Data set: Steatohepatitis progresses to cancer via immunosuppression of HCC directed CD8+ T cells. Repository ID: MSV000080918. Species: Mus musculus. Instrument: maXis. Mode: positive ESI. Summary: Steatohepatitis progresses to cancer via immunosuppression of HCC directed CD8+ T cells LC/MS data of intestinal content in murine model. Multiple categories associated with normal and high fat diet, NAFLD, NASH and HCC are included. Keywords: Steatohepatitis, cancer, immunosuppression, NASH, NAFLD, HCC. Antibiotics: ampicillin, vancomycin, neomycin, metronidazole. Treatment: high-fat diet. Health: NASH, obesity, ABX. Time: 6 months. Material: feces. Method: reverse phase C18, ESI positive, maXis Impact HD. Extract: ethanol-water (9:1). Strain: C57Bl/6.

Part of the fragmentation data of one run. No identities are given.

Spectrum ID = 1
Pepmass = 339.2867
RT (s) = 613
m/z,相対強度
201.0085,6
253.1392,9
279.2212,10
294.2204,10
295.1915,7
303.2434,16
303.7382,8
313.2068,7
331.2137,8
332.2246,12
337.1255,8
337.1854,9
337.2762,10
339.2839,100
$$$$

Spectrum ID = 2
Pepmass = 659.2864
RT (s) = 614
m/z,相対強度
159.1176,2
161.0932,2
335.2012,2
351.2185,2
495.2705,3
507.2692,3
515.4193,2
536.2632,2
641.4749,3
656.4590,5
657.3738,3
657.4798,15
657.5442,17
659.2876,100
$$$$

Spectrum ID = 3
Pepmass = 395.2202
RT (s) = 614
m/z,相対強度
142.0056,22
145.0170,22
170.9934,33
177.0022,23
181.0516,21
189.0091,23
199.0341,22
329.1703,27
331.1803,24
333.1703,21
349.1865,56
367.2003,100
372.2052,72
393.3012,50
$$$$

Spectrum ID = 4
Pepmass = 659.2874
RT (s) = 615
m/z,相対強度
301.2177,13
331.2203,5
339.2863,8
379.2791,5
551.3252,8
639.3056,5
655.5262,8
656.4892,15
657.2481,5
657.3719,6
657.4224,8
657.4686,21
657.5338,30
659.2851,100
$$$$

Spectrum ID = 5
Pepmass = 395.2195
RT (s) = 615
m/z,相対強度
132.9959,31
173.0084,27
184.9848,17
189.0047,42
191.0210,27
199.0005,34
203.0223,17
331.1859,23
335.1743,17
349.1863,54
367.1955,100
369.1841,19
372.2014,27
393.3010,27
$$$$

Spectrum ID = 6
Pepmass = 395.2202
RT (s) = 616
m/z,相対強度
157.0151,18
173.0155,17
174.9906,19
189.0045,36
191.0183,23
313.1626,21
315.1615,21
329.1766,22
348.1913,19
349.1898,34
367.1932,27
369.1912,23
372.2052,21
393.2952,100
$$$$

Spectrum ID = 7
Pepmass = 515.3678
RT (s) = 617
m/z,相対強度
150.1059,4
222.0741,4
234.0872,4
239.2348,4
256.1511,4
318.2151,4
389.3407,5
428.4322,4
451.2138,4
497.3505,5
497.4579,4
513.2474,4
513.3525,56
515.3690,100
$$$$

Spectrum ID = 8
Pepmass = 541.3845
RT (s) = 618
m/z,相対強度
118.0876,7
121.1033,9
262.0461,8
290.1859,7
305.1616,8
339.2987,8
397.3810,11
437.0825,8
507.5022,8
527.4011,8
538.3641,12
539.3224,20
539.3686,34
541.3875,100
$$$$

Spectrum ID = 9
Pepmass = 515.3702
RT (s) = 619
m/z,相対強度
175.1159,7
224.9548,5
225.1640,5
234.0850,6
234.1042,6
305.2484,6
371.2773,6
463.2175,7
470.7314,5
480.2927,5
512.3973,10
513.2799,6
513.3505,55
515.3677,100
$$$$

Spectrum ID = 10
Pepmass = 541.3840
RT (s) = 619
m/z,相対強度
307.2514,6
316.1979,6
318.2188,15
396.7719,6
497.3235,6
517.1751,5
537.2953,6
538.3195,6
538.3755,10
538.8392,6
539.2923,11
539.3755,28
539.6395,6
541.3903,100
$$$$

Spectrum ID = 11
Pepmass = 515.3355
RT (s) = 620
m/z,相対強度
123.1175,6
163.0761,8
175.0637,5
191.1049,11
217.1131,4
234.0877,5
249.1093,6
352.1857,4
413.1308,5
480.2821,5
492.5323,5
512.3451,7
513.3525,61
515.3362,100
$$$$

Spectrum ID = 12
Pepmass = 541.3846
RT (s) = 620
m/z,相対強度
111.1090,7
148.0039,7
151.1111,13
337.1810,8
396.9828,8
412.2799,7
423.3422,8
498.4945,7
521.3593,10
522.3544,7
538.2978,20
538.3515,11
539.3745,34
541.3812,100
$$$$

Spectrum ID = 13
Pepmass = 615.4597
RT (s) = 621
m/z,相対強度
137.1330,18
230.2108,13
241.1908,17
470.3741,13
485.1541,13
520.2744,21
521.2723,21
595.4400,30
597.4597,21
599.4288,20
612.4431,16
613.4456,71
613.5074,18
615.4506,100
$$$$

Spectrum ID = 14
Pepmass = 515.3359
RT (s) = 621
m/z,相対強度
84.1152,4
190.1628,4
191.1039,7
217.1217,4
235.1218,5
247.1288,7
318.2106,5
428.3174,4
450.4107,7
495.3276,4
497.3635,4
513.2560,7
513.3527,96
515.3381,100
$$$$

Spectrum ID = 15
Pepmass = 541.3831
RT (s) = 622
m/z,相対強度
261.1415,2
372.1026,2
397.3691,2
497.2787,2
498.5002,2
523.3640,2
538.2895,10
538.3494,5
538.5229,2
539.2834,3
539.3689,53
539.4482,2
541.3846,100
$$$$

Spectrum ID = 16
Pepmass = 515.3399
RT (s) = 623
m/z,相対強度
192.2091,7
193.1205,7
245.1532,9
274.1933,10
346.7770,7
462.2652,7
480.2866,12
498.3363,7
499.3779,7
512.2842,8
512.3467,11
513.2841,7
513.3551,78
515.3396,100
$$$$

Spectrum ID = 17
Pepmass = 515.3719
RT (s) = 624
m/z,相対強度
109.0973,5
155.1122,6
258.2377,7
262.1602,6
263.1636,7
291.2462,8
302.2610,6
319.2342,6
366.4510,6
388.2609,6
443.3986,8
461.3403,8
513.3566,76
515.3738,100
$$$$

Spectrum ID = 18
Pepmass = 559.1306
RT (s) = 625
m/z,相対強度
133.1056,2
213.0512,2
223.0651,2
297.0814,3
299.0748,4
301.0545,3
357.0655,3
371.1004,3
372.1087,6
442.0594,3
556.4065,3
557.3872,6
557.4541,4
559.1314,100
$$$$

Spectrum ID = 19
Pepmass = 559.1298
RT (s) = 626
m/z,相対強度
193.0086,3
223.0637,3
225.0535,4
237.0936,4
254.7897,3
282.2733,3
321.2520,3
352.3985,4
459.2923,4
526.3975,5
555.8047,4
557.3863,15
557.4520,7
559.1288,100
$$$$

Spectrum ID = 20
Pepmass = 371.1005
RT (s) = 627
m/z,相対強度
91.0573,12
132.0988,19
268.9842,29
281.0566,12
285.0128,100
286.0086,23
291.1796,14
303.0222,21
355.0694,68
357.2350,16
358.0668,21
369.3073,18
369.3463,15
371.1000,18
$$$$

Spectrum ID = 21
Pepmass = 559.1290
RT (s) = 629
m/z,相対強度
95.0835,9
128.0316,8
132.1029,9
187.0585,11
203.1795,9
299.0586,9
301.2202,8
305.0349,8
372.1040,13
483.1771,10
556.4107,10
557.3887,25
557.4503,24
559.1301,100
$$$$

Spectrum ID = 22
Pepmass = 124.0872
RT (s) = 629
m/z,相対強度
82.0731,3
124.0869,100
$$$$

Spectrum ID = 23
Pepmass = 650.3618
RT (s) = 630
m/z,相対強度
126.0555,15
204.0893,8
242.0327,8
279.0439,8
366.1122,7
422.0982,7
467.7919,12
468.2945,11
488.3092,13
488.8120,8
569.3420,8
617.5383,7
647.4664,13
650.3578,100
$$$$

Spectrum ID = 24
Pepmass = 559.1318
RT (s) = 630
m/z,相対強度
126.0211,5
168.1096,6
181.0322,5
185.1385,5
235.1062,7
250.1500,5
279.2510,5
340.1802,7
485.3855,7
541.3767,7
556.4116,7
557.3820,27
557.4886,9
559.1282,100
$$$$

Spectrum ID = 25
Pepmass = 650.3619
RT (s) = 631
m/z,相対強度
144.0660,12
168.0631,7
186.0750,12
201.0099,10
204.0912,18
264.2744,10
279.0366,11
422.0948,8
467.7911,19
647.4331,10
647.4946,15
648.4406,8
648.5021,7
650.3583,100
$$$$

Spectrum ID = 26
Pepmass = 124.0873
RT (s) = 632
m/z,相対強度
97.9716,8
124.0876,100
$$$$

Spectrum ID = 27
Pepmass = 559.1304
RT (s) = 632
m/z,相対強度
106.0653,7
125.0452,10
224.0654,7
270.9759,8
305.2473,8
322.3219,8
326.1256,8
356.3110,11
373.3104,9
406.2441,8
556.4097,23
557.3250,17
557.3835,22
559.1347,100
$$$$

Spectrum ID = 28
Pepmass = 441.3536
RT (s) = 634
m/z,相対強度
80.9481,6
145.0513,5
259.1799,6
287.2399,6
326.1685,5
329.8857,7
339.1798,5
339.2237,5
381.3058,6
397.2145,6
398.1942,5
439.2458,5
439.2845,5
441.3546,100
$$$$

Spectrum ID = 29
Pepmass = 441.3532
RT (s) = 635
m/z,相対強度
139.0802,9
160.1190,6
163.0031,11
183.1135,8
184.0768,7
201.1655,8
228.8897,8
239.0444,8
341.2380,10
345.2444,7
439.1956,7
439.2799,11
439.3654,12
441.3544,100
$$$$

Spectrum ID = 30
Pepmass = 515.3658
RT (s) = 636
m/z,相対強度
80.0214,4
133.0967,3
135.1135,3
158.9671,4
180.0778,5
192.1208,6
221.1343,5
233.1141,4
237.1891,4
247.1286,5
443.2374,5
513.3117,11
513.3539,67
515.3689,100
$$$$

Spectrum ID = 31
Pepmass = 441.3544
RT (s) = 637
m/z,相対強度
97.1035,15
109.1076,16
159.1175,9
201.1642,10
209.0767,10
339.1844,11
340.1902,10
342.1865,9
377.2556,9
378.2985,21
394.2535,10
439.2716,16
439.3264,21
441.3549,100
$$$$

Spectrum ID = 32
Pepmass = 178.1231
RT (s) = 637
m/z,相対強度
91.0560,15
110.0923,10
121.0995,13
161.1083,9
178.1202,100
$$$$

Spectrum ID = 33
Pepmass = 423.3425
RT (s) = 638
m/z,相対強度
133.1021,4
137.1288,5
153.0878,4
155.0137,12
213.1621,4
273.2227,4
319.2012,5
346.6835,5
380.2105,4
403.3687,6
421.2217,6
421.2807,7
421.3375,5
423.3398,100
$$$$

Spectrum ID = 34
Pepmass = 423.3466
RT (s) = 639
m/z,相対強度
155.0103,13
171.1186,11
211.2115,9
265.2757,8
267.2757,7
273.2006,5
309.1178,6
352.8737,8
367.1211,8
383.2423,5
392.2446,11
421.2119,15
421.2630,5
423.3419,100
$$$$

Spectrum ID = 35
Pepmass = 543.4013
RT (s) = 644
m/z,相対強度
87.0420,8
243.0838,8
245.1609,10
277.2241,9
293.0157,9
373.3287,9
431.3083,15
440.8291,11
462.8820,8
507.4955,10
525.3985,15
540.3759,21
541.3837,100
543.4035,93
$$$$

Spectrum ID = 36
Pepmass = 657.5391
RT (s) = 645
m/z,相対強度
79.0533,7
303.3139,6
371.7649,6
401.2570,6
427.2556,6
544.4228,7
629.0687,6
642.4151,8
654.4136,10
655.3917,8
655.4384,9
655.4710,14
655.5192,32
657.5370,100
$$$$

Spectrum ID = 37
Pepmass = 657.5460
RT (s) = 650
m/z,相対強度
144.0693,9
303.2290,9
307.2723,5
347.2399,4
404.3543,5
406.9337,6
448.3058,5
619.4218,6
623.5196,5
643.4705,6
654.4434,12
655.4498,16
655.5437,22
657.5373,100
$$$$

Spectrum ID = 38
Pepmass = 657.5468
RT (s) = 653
m/z,相対強度
175.1536,4
193.1239,4
223.1258,4
299.1297,5
334.7152,4
382.2183,4
491.3185,4
495.2754,5
564.4740,5
619.4448,9
638.4543,4
651.4709,4
655.5311,20
657.5439,100
$$$$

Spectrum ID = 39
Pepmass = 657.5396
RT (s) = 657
m/z,相対強度
109.1021,4
157.1019,3
167.0965,3
252.9461,5
313.1315,3
327.0760,3
330.2275,4
482.3481,3
484.3847,4
498.7170,4
638.4807,5
655.4543,10
655.5258,24
657.5414,100
$$$$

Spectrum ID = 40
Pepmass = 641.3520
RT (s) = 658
m/z,相対強度
126.0531,12
133.0854,10
264.2669,10
321.0554,10
366.1397,10
376.1599,11
458.7808,12
543.2621,15
560.3312,11
635.4518,10
638.6775,13
638.8713,11
639.4597,17
641.3522,100
$$$$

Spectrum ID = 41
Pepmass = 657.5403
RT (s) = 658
m/z,相対強度
165.0892,5
196.0948,5
201.1608,5
215.1528,7
247.1622,8
275.1624,5
279.2458,5
317.2421,5
366.1286,6
439.1988,7
608.8176,8
655.4506,12
655.5270,21
657.5454,100
$$$$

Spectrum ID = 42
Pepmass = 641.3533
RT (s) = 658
m/z,相対強度
120.0782,5
123.1174,5
138.0564,8
144.0698,10
186.0771,7
239.9738,5
264.2675,12
279.0342,7
459.7845,6
542.2634,8
621.8402,5
638.4392,5
639.5355,6
641.3552,100
$$$$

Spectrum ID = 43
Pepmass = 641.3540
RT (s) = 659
m/z,相対強度
126.0601,11
168.0654,17
186.0765,18
227.9997,11
264.2717,22
366.1371,22
458.7855,23
459.2957,13
479.2896,11
542.2633,11
560.3406,12
569.3295,16
639.4562,15
641.3479,100
$$$$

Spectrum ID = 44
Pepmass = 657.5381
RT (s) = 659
m/z,相対強度
126.0565,7
293.1736,6
345.2401,6
380.2245,6
461.3935,6
570.4389,6
594.9727,7
606.5501,7
616.4492,6
654.4625,8
655.4091,11
655.4630,11
655.5219,25
657.5376,100
$$$$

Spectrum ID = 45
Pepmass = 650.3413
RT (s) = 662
m/z,相対強度
159.9928,31
186.0789,43
202.9874,21
204.0857,40
230.9782,21
305.0223,19
366.1397,78
518.4865,26
647.4516,26
647.4830,42
648.4454,27
648.5005,19
648.8399,24
650.3383,100
$$$$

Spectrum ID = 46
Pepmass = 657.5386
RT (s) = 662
m/z,相対強度
181.1597,4
274.0919,5
279.2374,6
354.1357,4
576.3132,5
650.4189,5
651.3584,6
653.8708,5
654.5059,5
654.7005,5
655.3725,6
655.4520,13
655.5258,31
657.5473,100
$$$$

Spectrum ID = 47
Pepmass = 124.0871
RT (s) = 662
m/z,相対強度
122.9621,4
123.0547,2
123.0893,13
124.0392,28
124.0876,100
$$$$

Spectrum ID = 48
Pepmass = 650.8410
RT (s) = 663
m/z,相対強度
126.0545,20
138.0555,20
186.0757,41
204.0920,64
236.9903,33
261.9981,27
264.2737,71
278.9992,24
321.0129,27
366.1408,64
367.1472,23
518.5065,21
648.4246,23
650.8403,100
$$$$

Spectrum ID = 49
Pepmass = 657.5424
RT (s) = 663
m/z,相対強度
252.8835,5
282.0497,5
318.1798,7
321.2413,6
373.2490,5
374.1380,5
558.2296,5
581.4551,6
639.4808,5
643.4656,5
654.4398,10
655.4543,10
655.5211,28
657.5431,100
$$$$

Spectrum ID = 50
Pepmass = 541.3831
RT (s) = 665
m/z,相対強度
175.1413,8
189.1249,9
234.0836,13
322.3011,8
363.3066,9
430.2516,9
513.3380,8
525.3933,9
532.0869,10
538.5883,11
538.6765,11
539.3375,58
539.3953,27
541.3806,100
$$$$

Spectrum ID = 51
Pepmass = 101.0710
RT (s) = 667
m/z,相対強度
98.0074,15
101.0720,100
$$$$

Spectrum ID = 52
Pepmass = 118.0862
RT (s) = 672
m/z,相対強度
116.9720,26
117.0160,14
117.8545,8
118.0863,100
$$$$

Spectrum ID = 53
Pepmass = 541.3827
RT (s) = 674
m/z,相対強度
138.0633,3
159.1166,5
206.1251,4
226.0387,3
234.0856,4
262.1555,9
286.3055,3
348.2672,4
370.1454,4
395.4876,4
528.3802,4
538.4022,5
539.3477,8
541.3817,100
$$$$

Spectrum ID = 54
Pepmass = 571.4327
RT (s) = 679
m/z,相対強度
83.0653,4
204.0873,9
333.2731,4
375.0418,5
377.3461,4
400.3239,4
461.3641,7
555.4283,5
557.4431,6
568.3900,8
569.3181,6
569.4205,59
569.4847,11
571.4329,100
$$$$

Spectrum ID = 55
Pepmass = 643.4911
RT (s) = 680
m/z,相対強度
125.0759,5
185.1146,5
227.1748,4
235.1343,5
263.1602,8
319.2307,7
348.2711,6
364.2641,8
472.3044,4
625.4851,5
639.4588,6
640.4671,12
641.4712,66
643.4916,100
$$$$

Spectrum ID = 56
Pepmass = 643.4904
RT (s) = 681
m/z,相対強度
97.0304,5
207.1405,10
211.1449,5
265.2499,6
348.2195,5
364.2574,6
377.2415,9
542.2424,7
623.4697,8
627.5126,6
640.4528,15
641.4249,13
641.4750,58
643.4886,100
$$$$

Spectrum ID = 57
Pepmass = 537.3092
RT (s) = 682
m/z,相対強度
123.0460,3
126.0527,4
177.0547,3
264.2708,13
282.2805,6
499.4501,3
503.4261,3
519.3661,5
519.4057,4
520.5209,4
535.2756,5
535.3810,8
535.4572,5
537.3098,100
$$$$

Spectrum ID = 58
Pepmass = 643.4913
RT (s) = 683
m/z,相対強度
169.0237,4
175.1080,5
186.0764,9
193.1170,4
263.1707,10
303.2393,5
319.2233,6
336.2262,5
627.4888,7
640.4500,5
640.4781,6
640.6262,5
641.4762,44
643.4941,100
$$$$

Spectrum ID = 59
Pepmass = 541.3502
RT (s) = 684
m/z,相対強度
175.0748,4
186.0778,5
234.0889,6
235.0922,3
254.7178,2
264.2672,2
499.2532,2
526.5101,2
538.2470,2
538.3187,5
538.3962,3
539.3025,3
539.3859,5
541.3521,100
$$$$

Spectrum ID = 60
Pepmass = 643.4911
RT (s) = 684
m/z,相対強度
204.0847,8
207.1373,14
263.1620,7
347.2600,5
366.1333,6
542.2515,5
623.4588,5
625.4731,10
640.4092,9
640.4468,8
640.5359,5
641.4070,10
641.4764,45
643.4916,100
$$$$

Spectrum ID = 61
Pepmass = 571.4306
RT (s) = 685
m/z,相対強度
144.0647,8
186.0754,12
234.1561,11
264.1607,7
272.1742,7
461.3583,13
553.4197,12
557.4705,14
568.4150,13
569.3123,12
569.4171,100
569.5114,9
569.8069,11
571.4310,71
$$$$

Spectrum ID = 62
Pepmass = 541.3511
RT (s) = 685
m/z,相対強度
175.0725,4
186.0810,2
204.0863,2
234.0883,15
235.0949,5
245.1566,1
303.2333,2
538.3211,4
538.3921,5
539.2942,2
539.3328,3
539.3790,3
539.3940,3
541.3510,100
$$$$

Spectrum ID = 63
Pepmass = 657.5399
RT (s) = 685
m/z,相対強度
84.0813,2
197.9870,2
348.2672,4
380.1939,3
380.2612,3
530.3029,3
558.4510,4
639.4503,3
641.4797,5
654.4441,5
655.4317,6
655.5271,18
655.6484,4
657.5421,100
$$$$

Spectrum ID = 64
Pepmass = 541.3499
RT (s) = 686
m/z,相対強度
204.1004,1
234.0872,13
235.0914,4
253.1916,1
300.2982,1
525.3884,2
538.3085,3
538.3963,1
538.4254,1
539.2838,2
539.3113,2
539.3512,2
539.3921,3
541.3501,100
$$$$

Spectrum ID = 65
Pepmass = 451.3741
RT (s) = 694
m/z,相対強度
97.1045,6
183.0438,5
197.0785,7
207.1726,7
231.0153,8
243.0448,9
323.2168,5
359.1394,11
407.2871,6
408.9886,9
413.2653,10
434.3734,5
448.3509,6
451.3702,100
$$$$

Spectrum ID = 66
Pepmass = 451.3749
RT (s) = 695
m/z,相対強度
87.0508,10
111.1178,9
192.0172,7
290.1189,8
325.2832,9
360.3261,7
377.3767,8
403.3446,8
433.4182,10
435.3761,7
437.7214,7
449.3028,10
449.3405,18
451.3759,100
$$$$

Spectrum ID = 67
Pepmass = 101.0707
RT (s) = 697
m/z,相対強度
98.0051,11
101.0710,100
$$$$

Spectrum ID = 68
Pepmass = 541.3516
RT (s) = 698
m/z,相対強度
144.0637,34
162.1364,31
217.1229,34
234.0823,75
252.2866,43
265.2771,33
266.2877,60
272.6960,35
497.2992,59
538.2823,45
538.5222,37
539.2963,54
539.3607,43
539.4108,100
$$$$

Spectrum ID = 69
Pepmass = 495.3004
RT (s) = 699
m/z,相対強度
493.3828,1
495.3005,100
$$$$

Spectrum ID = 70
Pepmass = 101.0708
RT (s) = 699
m/z,相対強度
83.0858,16
97.0085,5
101.0714,100
$$$$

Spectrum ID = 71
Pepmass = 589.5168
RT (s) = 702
m/z,相対強度
151.1444,12
174.0993,9
181.0587,8
220.1432,9
303.1014,8
392.4250,11
571.5031,20
573.5311,9
586.4153,21
586.4789,18
587.4302,23
587.4863,25
587.5521,30
589.5205,100
$$$$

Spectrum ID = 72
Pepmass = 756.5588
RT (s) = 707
m/z,相対強度
115.0792,2
124.9998,2
183.1086,3
184.0735,51
437.8585,2
476.3160,2
502.3301,3
581.4572,3
666.5596,3
753.5253,3
753.5742,3
754.4365,2
754.5457,3
756.5604,100
$$$$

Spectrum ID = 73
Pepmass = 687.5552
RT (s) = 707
m/z,相対強度
87.0473,7
99.0790,12
117.0905,11
166.1282,6
167.1094,6
233.1723,18
447.2934,8
514.3710,6
522.0730,6
683.5504,9
684.5302,15
685.4348,100
685.5467,13
687.5519,74
$$$$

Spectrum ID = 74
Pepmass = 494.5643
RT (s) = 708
m/z,相対強度
84.1106,4
184.0775,3
241.1305,4
243.9391,4
249.0739,4
287.2605,3
384.7727,4
388.2721,3
451.8405,4
453.3339,3
453.5052,5
489.2121,3
492.4270,5
494.5653,100
$$$$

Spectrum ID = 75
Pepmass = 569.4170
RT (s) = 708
m/z,相対強度
101.0711,10
109.0812,10
139.0776,9
164.0832,9
197.0499,9
277.1370,8
282.2820,9
300.2896,15
395.0347,10
473.3229,8
566.5501,9
567.3939,21
567.5576,9
569.4155,100
$$$$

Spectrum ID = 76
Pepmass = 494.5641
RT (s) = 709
m/z,相対強度
233.1917,2
237.0891,2
259.8778,3
279.1226,3
284.8155,2
308.9053,2
327.2278,2
446.9800,2
454.8540,3
467.8429,2
491.4411,3
492.3068,3
492.3449,3
494.5670,100
$$$$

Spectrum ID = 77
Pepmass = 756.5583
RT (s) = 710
m/z,相対強度
124.9989,5
184.0742,100
185.0772,17
198.9977,5
214.1363,4
331.8731,3
526.6423,4
551.5136,4
611.5508,3
753.5397,6
753.6058,4
754.5169,4
755.0277,5
756.5524,50
$$$$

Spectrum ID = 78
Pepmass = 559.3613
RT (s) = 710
m/z,相対強度
101.0695,66
121.0994,31
203.0624,19
209.1505,28
251.0895,59
303.2355,22
312.3038,22
331.2600,19
419.4040,45
463.3863,27
523.4467,19
557.4426,74
557.4699,76
559.3599,100
$$$$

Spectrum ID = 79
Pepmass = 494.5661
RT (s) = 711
m/z,相対強度
188.0645,2
209.1143,4
217.2000,3
270.3142,3
301.2115,2
305.8772,3
316.9722,4
361.1903,3
387.3349,3
437.1707,2
472.8574,4
492.1609,3
492.5890,3
494.5670,100
$$$$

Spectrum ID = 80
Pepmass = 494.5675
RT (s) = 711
m/z,相対強度
150.0976,2
153.0535,2
168.9857,3
184.0702,3
187.1126,3
188.0412,3
301.1623,2
316.8022,2
372.1080,3
377.3331,3
426.8013,2
491.3649,2
492.5839,3
494.5688,100
$$$$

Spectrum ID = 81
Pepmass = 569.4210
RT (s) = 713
m/z,相対強度
88.0706,10
109.0996,16
122.0335,9
160.9790,10
184.8938,11
271.0576,9
282.2746,11
288.1672,9
290.1876,10
300.2908,10
322.0224,9
505.1459,10
567.3989,21
569.4168,100
$$$$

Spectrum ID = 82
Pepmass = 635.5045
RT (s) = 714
m/z,相対強度
140.0673,10
189.1608,9
330.1738,10
337.1636,11
430.3818,9
485.3569,12
523.4525,10
601.4013,11
615.5251,12
633.1543,34
633.4440,21
633.5417,17
633.9334,11
635.5045,100
$$$$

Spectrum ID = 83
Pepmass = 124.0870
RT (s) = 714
m/z,相対強度
123.0932,23
124.0391,28
124.0866,100
124.2133,2
$$$$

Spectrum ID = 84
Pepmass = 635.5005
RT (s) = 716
m/z,相対強度
81.0700,19
148.0026,14
204.0328,11
231.2046,12
243.2160,15
243.7576,12
254.1224,14
330.2662,15
601.4165,12
632.5330,15
633.1495,29
633.4895,28
633.5455,12
635.4954,100
$$$$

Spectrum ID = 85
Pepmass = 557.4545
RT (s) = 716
m/z,相対強度
93.0719,9
115.1119,9
168.0401,8
183.0291,9
231.1185,9
251.0861,8
257.1876,9
303.2677,9
372.0919,14
415.3517,8
538.4913,11
554.3397,19
555.4155,9
557.4569,100
$$$$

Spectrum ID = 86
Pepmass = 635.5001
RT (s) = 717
m/z,相対強度
189.1644,10
197.1342,10
260.0266,9
328.2311,13
329.2405,14
330.2533,21
620.6115,10
632.5199,17
633.1499,70
633.3524,11
633.4172,14
633.5059,21
633.9253,11
635.4991,100
$$$$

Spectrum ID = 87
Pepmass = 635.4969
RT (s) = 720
m/z,相対強度
181.1250,7
328.2328,15
330.2605,15
523.4416,14
524.4695,7
525.4483,10
541.4856,14
581.4066,7
615.5016,20
618.5309,9
632.4510,12
633.1431,12
633.4965,35
635.4990,100
$$$$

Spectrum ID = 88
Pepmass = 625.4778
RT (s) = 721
m/z,相対強度
135.0424,5
179.1466,5
223.0775,6
355.0784,5
605.4534,5
607.4749,10
608.4622,6
622.0254,10
622.4525,11
623.0532,6
623.4078,32
623.4714,28
623.5707,8
625.4736,100
$$$$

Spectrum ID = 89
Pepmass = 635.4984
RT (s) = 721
m/z,相対強度
171.1389,9
191.0119,10
328.2152,16
523.4565,11
547.6350,10
601.4172,23
602.4349,12
632.4971,14
633.1495,41
633.3628,13
633.4322,22
633.4929,39
633.5496,23
635.4966,100
$$$$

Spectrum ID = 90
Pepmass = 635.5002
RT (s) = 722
m/z,相対強度
261.2095,11
328.2381,35
330.2554,11
331.2495,15
347.3117,10
513.4673,11
541.4609,11
632.5044,27
633.1490,38
633.3356,12
633.4307,11
633.4980,23
633.5447,12
635.4996,100
$$$$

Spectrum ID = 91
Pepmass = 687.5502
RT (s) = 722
m/z,相対強度
101.0955,7
108.0856,9
115.0715,9
117.0913,12
166.1262,6
175.1354,9
176.1371,10
195.1532,8
235.1623,6
273.1962,10
684.5333,15
685.4365,89
685.5349,78
687.5468,100
$$$$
